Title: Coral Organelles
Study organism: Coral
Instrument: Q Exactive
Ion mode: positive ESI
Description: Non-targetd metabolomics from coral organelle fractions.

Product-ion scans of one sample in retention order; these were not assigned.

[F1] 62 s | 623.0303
125.992 [5] / 204.972 [4] / 287.947 [5] / 289.944 [8] / 290.925 [5] / 291.937 [5] / 309.951 [4] / 331.954 [12] / 351.959 [8] / 352.947 [4] / 353.959 [6] / 393.970 [24] / 413.977 [17] / 415.971 [12] / 455.989 [21] / 457.983 [8] / 475.993 [23] / 477.990 [44] / 478.991 [4] / 539.880 [6] / 540.006 [100] / 540.100 [10] / 541.006 [12] / 558.013 [32] / 559.006 [4] / 623.033 [87]

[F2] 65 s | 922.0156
301.135 [3] / 444.032 [3] / 566.942 [3] / 616.870 [3] / 645.009 [3] / 663.682 [3] / 677.941 [4] / 922.007 [100]

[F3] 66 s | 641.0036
168.001 [9] / 272.976 [10] / 290.917 [8] / 347.839 [8] / 364.878 [9] / 379.838 [11] / 393.953 [11] / 518.064 [10] / 538.851 [14] / 540.009 [23] / 602.002 [100] / 602.112 [10] / 602.995 [12]

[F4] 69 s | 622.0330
269.931 [5] / 289.944 [7] / 290.920 [5] / 331.944 [11] / 351.961 [10] / 352.040 [4] / 352.943 [5] / 353.941 [5] / 373.962 [5] / 393.943 [18] / 394.042 [5] / 413.965 [14] / 414.048 [5] / 414.144 [5] / 415.949 [15] / 455.965 [19] / 456.083 [5] / 457.954 [7] / 475.896 [5] / 475.973 [26] / 476.030 [13] / 476.101 [5] / 477.973 [37] / 478.096 [8] / 478.127 [7] / 478.179 [5] / 478.211 [5] / 539.827 [9] / 539.979 [100] / 540.154 [15] / 540.989 [13] / 557.876 [5] / 557.996 [36] / 558.074 [14] / 558.170 [5] / 559.020 [5]

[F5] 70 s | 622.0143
393.944 [8] / 393.988 [9] / 394.032 [9] / 394.070 [16] / 413.972 [11] / 416.007 [8] / 416.061 [14] / 455.992 [10] / 456.073 [14] / 456.098 [14] / 458.100 [9] / 476.010 [12] / 476.074 [16] / 476.107 [17] / 477.780 [17] / 477.851 [15] / 477.899 [21] / 477.927 [23] / 477.985 [21] / 478.024 [27] / 478.101 [40] / 539.835 [41] / 539.901 [46] / 540.004 [60] / 540.113 [100] / 540.833 [11] / 541.004 [13] / 541.073 [8] / 541.117 [13] / 541.152 [13] / 557.858 [18] / 557.913 [18] / 557.990 [16] / 558.052 [16] / 558.100 [27] / 558.156 [34]

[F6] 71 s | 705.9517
524.825 [4] / 602.027 [8] / 622.043 [15] / 642.074 [5] / 643.686 [6] / 643.946 [7] / 644.026 [100] / 645.027 [15] / 646.049 [7] / 685.991 [5] / 698.999 [4] / 703.977 [4]

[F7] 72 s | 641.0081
159.060 [7] / 202.982 [7] / 311.932 [8] / 350.951 [6] / 429.138 [6] / 518.010 [6] / 582.029 [7] / 601.949 [17] / 602.018 [100] / 603.031 [27] / 603.067 [17] / 604.001 [6] / 629.673 [7] / 637.987 [7] / 641.004 [17]

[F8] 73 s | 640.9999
246.003 [6] / 246.929 [5] / 373.985 [6] / 448.809 [6] / 455.985 [6] / 474.908 [7] / 517.950 [6] / 518.017 [7] / 537.998 [6] / 540.005 [10] / 581.973 [6] / 582.037 [12] / 601.848 [6] / 601.924 [11] / 602.033 [100] / 602.982 [11] / 603.031 [18]

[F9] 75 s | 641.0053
214.085 [6] / 351.962 [5] / 394.952 [6] / 517.991 [7] / 539.997 [6] / 562.007 [11] / 565.712 [5] / 582.024 [12] / 602.022 [100] / 603.006 [10] / 617.947 [5] / 622.032 [8] / 637.963 [7] / 641.000 [15]

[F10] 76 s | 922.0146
142.937 [2] / 245.911 [2] / 292.899 [2] / 301.138 [8] / 305.246 [3] / 922.013 [100]

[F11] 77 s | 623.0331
269.933 [5] / 289.941 [7] / 290.924 [4] / 291.938 [5] / 331.952 [15] / 351.958 [9] / 353.952 [7] / 393.968 [24] / 395.960 [4] / 413.976 [14] / 415.970 [13] / 455.987 [20] / 457.982 [7] / 475.992 [23] / 477.988 [39] / 478.984 [4] / 540.006 [100] / 541.010 [10] / 558.016 [38] / 623.033 [86]

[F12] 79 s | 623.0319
269.937 [5] / 289.943 [7] / 290.927 [4] / 329.958 [4] / 331.952 [11] / 333.950 [4] / 351.960 [9] / 353.954 [5] / 373.965 [4] / 393.971 [22] / 413.977 [14] / 415.973 [14] / 455.986 [20] / 457.985 [6] / 475.994 [22] / 477.989 [40] / 478.989 [5] / 540.007 [100] / 541.011 [12] / 558.016 [33] / 623.033 [99]

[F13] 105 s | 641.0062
100.977 [5] / 310.985 [6] / 323.975 [5] / 501.920 [4] / 537.989 [5] / 540.010 [11] / 582.032 [9] / 602.020 [100] / 603.026 [11] / 619.966 [5] / 622.023 [4] / 637.987 [4]

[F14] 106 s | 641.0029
246.908 [6] / 270.966 [5] / 374.021 [4] / 415.975 [6] / 455.980 [5] / 518.004 [4] / 539.935 [4] / 540.004 [7] / 602.021 [100] / 603.023 [12] / 641.008 [18]

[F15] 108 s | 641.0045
123.995 [6] / 205.950 [6] / 290.015 [5] / 346.004 [6] / 351.415 [5] / 403.850 [5] / 415.973 [5] / 435.979 [6] / 455.989 [5] / 475.976 [5] / 482.838 [5] / 517.996 [8] / 519.010 [6] / 539.996 [8] / 562.011 [7] / 582.024 [11] / 602.020 [100] / 602.999 [26] / 604.025 [8] / 621.990 [9] / 641.003 [10]

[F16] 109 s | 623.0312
269.937 [5] / 289.942 [8] / 291.936 [4] / 331.953 [10] / 333.948 [4] / 351.958 [9] / 353.956 [5] / 393.970 [24] / 413.975 [16] / 415.970 [13] / 455.986 [19] / 457.981 [7] / 475.994 [19] / 477.989 [39] / 478.988 [5] / 540.006 [100] / 541.010 [12] / 558.017 [34] / 623.033 [98]

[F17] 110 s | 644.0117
105.992 [7] / 249.965 [6] / 289.988 [7] / 312.981 [6] / 349.968 [6] / 351.956 [9] / 352.904 [5] / 411.991 [6] / 414.781 [5] / 434.986 [5] / 455.982 [11] / 477.912 [5] / 478.022 [7] / 496.973 [6] / 517.995 [7] / 519.006 [10] / 541.006 [5] / 549.748 [5] / 582.025 [31] / 599.957 [7] / 601.955 [7] / 602.024 [100] / 603.032 [25] / 604.032 [7] / 637.984 [10] / 639.977 [6] / 640.952 [6] / 640.988 [8] / 644.010 [71]

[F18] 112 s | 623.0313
269.936 [5] / 289.941 [7] / 290.925 [4] / 331.953 [12] / 351.959 [8] / 353.952 [4] / 373.962 [4] / 393.968 [21] / 395.965 [4] / 413.976 [14] / 415.970 [13] / 455.986 [19] / 457.981 [7] / 475.992 [22] / 477.988 [37] / 540.004 [97] / 541.007 [12] / 558.014 [32] / 559.020 [5] / 623.031 [100]

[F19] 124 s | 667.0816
298.929 [4] / 302.897 [4] / 331.955 [5] / 540.005 [14] / 558.012 [5] / 602.026 [7] / 621.902 [6] / 621.945 [6] / 622.029 [100] / 623.033 [12]

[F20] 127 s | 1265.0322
525.866 [5] / 622.036 [13] / 641.204 [5] / 644.011 [100] / 644.948 [4] / 645.002 [12] / 657.694 [4] / 835.665 [6]

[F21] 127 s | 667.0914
477.991 [9] / 539.993 [20] / 558.009 [5] / 602.023 [9] / 621.943 [6] / 622.033 [100] / 623.030 [17] / 624.021 [4]

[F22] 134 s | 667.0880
122.928 [5] / 267.101 [5] / 349.965 [7] / 394.846 [6] / 478.000 [8] / 480.984 [6] / 502.741 [5] / 540.017 [11] / 541.002 [8] / 544.789 [5] / 621.935 [6] / 622.027 [100] / 623.036 [10]

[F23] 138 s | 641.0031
518.006 [6] / 582.029 [5] / 601.835 [5] / 602.023 [100] / 603.033 [19] / 604.041 [5]

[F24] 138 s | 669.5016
96.981 [5] / 205.013 [6] / 243.125 [5] / 455.980 [6] / 495.811 [5] / 539.955 [6] / 540.011 [9] / 540.438 [6] / 542.794 [5] / 559.010 [5] / 602.016 [23] / 621.924 [9] / 622.025 [100] / 623.039 [12] / 624.032 [6] / 637.969 [7] / 640.996 [5] / 641.504 [5] / 658.976 [5]

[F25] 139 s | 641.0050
186.958 [4] / 274.937 [4] / 330.997 [6] / 394.970 [7] / 413.973 [4] / 420.990 [4] / 502.790 [4] / 538.004 [5] / 540.014 [7] / 542.024 [5] / 582.003 [7] / 583.025 [6] / 601.885 [5] / 602.022 [100] / 603.027 [18] / 619.972 [5] / 622.010 [6] / 638.976 [4] / 641.004 [9]

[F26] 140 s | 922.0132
120.987 [2] / 289.144 [2] / 301.135 [3] / 392.965 [2] / 515.389 [2] / 565.970 [2] / 608.849 [2] / 622.013 [3] / 644.000 [2] / 790.018 [3] / 791.000 [3] / 815.981 [2] / 922.014 [100]

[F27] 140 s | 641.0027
285.867 [5] / 394.059 [5] / 453.980 [5] / 456.002 [6] / 458.981 [5] / 477.885 [5] / 518.025 [7] / 523.909 [5] / 539.999 [10] / 562.021 [5] / 582.015 [8] / 602.031 [100] / 602.958 [6] / 603.026 [19] / 622.058 [5]

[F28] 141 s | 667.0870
477.996 [6] / 486.868 [4] / 540.008 [10] / 602.027 [6] / 622.031 [100] / 623.035 [25] / 624.035 [6]

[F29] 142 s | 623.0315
269.934 [5] / 287.945 [4] / 289.941 [7] / 290.926 [4] / 291.937 [4] / 331.952 [10] / 351.957 [9] / 353.950 [4] / 373.961 [5] / 393.968 [19] / 413.975 [14] / 415.970 [13] / 455.985 [20] / 457.980 [5] / 475.992 [21] / 477.987 [34] / 478.986 [4] / 540.004 [94] / 541.006 [11] / 558.015 [31] / 623.030 [100]

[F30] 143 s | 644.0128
223.938 [5] / 247.934 [5] / 311.980 [5] / 455.989 [11] / 501.109 [5] / 502.004 [7] / 518.006 [8] / 519.014 [8] / 520.016 [5] / 522.006 [7] / 540.015 [12] / 562.018 [8] / 579.949 [12] / 582.018 [14] / 591.987 [5] / 602.020 [100] / 603.020 [22] / 615.995 [5] / 619.950 [8] / 637.975 [13] / 639.952 [11] / 644.018 [60]

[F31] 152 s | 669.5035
350.937 [7] / 478.000 [9] / 520.010 [7] / 540.000 [20] / 576.316 [7] / 582.014 [6] / 582.062 [6] / 583.021 [6] / 602.032 [15] / 603.030 [12] / 622.028 [100] / 623.030 [16] / 641.028 [7] / 641.166 [5]

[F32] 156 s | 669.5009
156.104 [6] / 186.989 [5] / 300.980 [5] / 333.931 [5] / 336.956 [6] / 393.962 [5] / 467.030 [5] / 501.724 [5] / 558.013 [8] / 582.055 [4] / 602.032 [24] / 622.031 [100] / 623.030 [17]

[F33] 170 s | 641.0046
231.054 [7] / 311.940 [4] / 479.986 [4] / 520.008 [7] / 540.006 [5] / 542.038 [4] / 562.003 [4] / 582.015 [11] / 601.959 [6] / 602.023 [100] / 603.023 [12] / 622.012 [5] / 640.998 [9]

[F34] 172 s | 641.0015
195.093 [4] / 346.066 [6] / 354.058 [5] / 373.957 [8] / 460.880 [6] / 481.932 [4] / 502.975 [5] / 517.998 [9] / 521.004 [6] / 521.994 [5] / 538.006 [5] / 540.008 [12] / 541.993 [5] / 552.984 [5] / 562.005 [10] / 570.227 [5] / 581.023 [4] / 582.031 [4] / 601.938 [6] / 602.024 [100] / 603.021 [13] / 622.045 [4] / 631.005 [4] / 637.979 [8] / 641.000 [17]

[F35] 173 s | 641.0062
99.066 [5] / 274.948 [5] / 307.998 [4] / 335.177 [4] / 369.182 [5] / 393.940 [5] / 424.277 [5] / 497.822 [5] / 517.999 [5] / 520.010 [5] / 541.027 [6] / 547.903 [6] / 581.998 [9] / 582.028 [9] / 602.022 [100] / 603.015 [7] / 638.410 [7]

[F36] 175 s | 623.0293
125.990 [4] / 287.944 [4] / 289.942 [8] / 291.935 [4] / 292.921 [4] / 329.955 [5] / 331.952 [14] / 351.958 [11] / 353.954 [5] / 393.967 [24] / 395.963 [5] / 413.974 [16] / 415.972 [14] / 455.987 [23] / 457.981 [6] / 475.989 [26] / 477.987 [42] / 478.983 [5] / 540.004 [100] / 541.006 [13] / 558.014 [34] / 623.030 [98]

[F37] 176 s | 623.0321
269.936 [5] / 287.944 [5] / 289.941 [7] / 290.924 [4] / 291.936 [5] / 331.950 [13] / 333.943 [4] / 351.956 [10] / 353.952 [5] / 373.961 [5] / 393.967 [26] / 395.963 [6] / 413.974 [17] / 415.969 [13] / 455.983 [18] / 457.978 [7] / 475.991 [23] / 477.986 [41] / 478.984 [4] / 540.001 [100] / 541.005 [13] / 558.013 [34] / 559.017 [4] / 623.028 [91]

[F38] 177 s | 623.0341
287.947 [4] / 289.941 [9] / 290.926 [4] / 309.949 [4] / 311.945 [5] / 329.954 [4] / 331.951 [12] / 333.947 [4] / 351.958 [11] / 353.954 [7] / 391.972 [4] / 393.968 [27] / 413.975 [17] / 415.973 [14] / 455.986 [24] / 457.981 [7] / 475.990 [27] / 477.987 [44] / 478.989 [6] / 540.004 [100] / 541.007 [13] / 558.016 [35] / 559.014 [5] / 623.031 [89]

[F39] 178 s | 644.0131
96.080 [5] / 126.082 [5] / 128.068 [8] / 190.098 [5] / 195.105 [9] / 204.980 [5] / 206.969 [8] / 207.972 [5] / 216.138 [5] / 222.120 [5] / 228.132 [5] / 236.111 [5] / 245.933 [5] / 254.923 [5] / 272.127 [5] / 327.209 [5] / 440.984 [6] / 455.990 [11] / 474.312 [5] / 497.984 [5] / 518.014 [5] / 539.954 [6] / 540.016 [8] / 582.007 [7] / 602.022 [100] / 603.031 [19] / 616.392 [6] / 626.401 [6] / 634.916 [5] / 637.952 [5] / 639.980 [7] / 640.971 [6] / 641.425 [7] / 642.440 [6] / 644.006 [56]

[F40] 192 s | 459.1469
116.988 [4] / 159.064 [14] / 181.046 [16] / 241.067 [100] / 242.074 [7]
